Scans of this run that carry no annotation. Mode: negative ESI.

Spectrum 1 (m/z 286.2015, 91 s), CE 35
**Tall, above 50% of base peak** 59.0124 239.2380
**Medium, 15-50%** 240.2415
**Short, below 15%** 60.0159 72.9915 74.0233 78.9574 124.0062 237.2209 239.2130 255.2329

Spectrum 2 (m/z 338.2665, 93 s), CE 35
**Tall, above 50% of base peak** 74.0234
**Medium, 15-50%** 96.9588 183.0115
**Short, below 15%** 75.0073 294.2801 295.2632

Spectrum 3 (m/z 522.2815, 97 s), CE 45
**Tall, above 50% of base peak** 78.9577 152.9949
**Short, below 15%** 71.0124 79.9560 96.9586 96.9681 255.2320 281.2489 283.2641

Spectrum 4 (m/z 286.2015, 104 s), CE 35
**Tall, above 50% of base peak** 239.2380
**Medium, 15-50%** 240.2415
**Short, below 15%** 59.0123 237.2219

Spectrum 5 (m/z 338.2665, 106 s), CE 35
**Tall, above 50% of base peak** 74.0234 75.0074 96.9588 183.0116
**Medium, 15-50%** 281.2486
**Short, below 15%** 89.0230 250.1049 264.8648 267.2333 273.0631

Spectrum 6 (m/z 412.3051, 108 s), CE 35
**Tall, above 50% of base peak** 74.0234 255.2332
**Medium, 15-50%** 84.0441 159.1019 187.1330
**Short, below 15%** 58.9947 61.0518 102.0544 116.0705 128.0340 141.1269 188.1373 201.0149 214.7479 283.2644 312.3207 320.2906 352.1494 368.6710 393.3315

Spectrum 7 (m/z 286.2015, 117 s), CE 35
**Tall, above 50% of base peak** 65.0130 239.2370
**Medium, 15-50%** 51.8977 59.0120 60.9202 124.0052 265.0318 276.0291 280.7004

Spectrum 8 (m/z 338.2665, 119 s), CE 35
**Tall, above 50% of base peak** 183.0117
**Medium, 15-50%** 74.0232 96.9587
**Short, below 15%** 58.0246 75.0073 207.0675 263.7191 311.9425

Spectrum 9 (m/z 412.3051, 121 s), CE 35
**Tall, above 50% of base peak** 115.0195 239.2381
**Medium, 15-50%** 71.0123 171.0460 240.2419 339.2719
**Short, below 15%** 115.9880 116.0231 165.9728 172.0494 204.8122 229.0598 239.2159 242.2729 255.2334 340.2748

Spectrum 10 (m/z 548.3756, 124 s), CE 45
**Tall, above 50% of base peak** 78.9575 79.9558
**Medium, 15-50%** 90.9595 101.0230 139.0488 149.9858 203.0657 283.2637 291.9977 356.9430 367.8783 383.7943 411.8853

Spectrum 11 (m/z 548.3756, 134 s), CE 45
**Tall, above 50% of base peak** 71.0125 78.9576 79.9561 101.0231 117.0352 189.0569 283.2647 284.2692
**Medium, 15-50%** 57.0331 61.0089 96.9583 112.0948 115.0188 149.9853 152.9945 340.0671 513.3238

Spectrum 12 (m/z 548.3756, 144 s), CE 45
**Tall, above 50% of base peak** 117.0353 283.2647
**Medium, 15-50%** 61.0087 71.0124 189.0567 263.0947 284.2677
**Short, below 15%** 55.0170 55.9162 59.0122 61.9868 78.9575 85.0088 85.0281 96.9588 97.0279 99.0244 101.0233 115.0192 121.0389 171.0460 178.8689 481.4430 536.9817

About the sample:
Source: Homo sapiens
Mass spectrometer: Thermo LTQ XL
This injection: material: lung tissue; chromatography: Reversed phase; ACQUITY UPLC BEH C18 (50 x 2.1mm,1.7um)
Project: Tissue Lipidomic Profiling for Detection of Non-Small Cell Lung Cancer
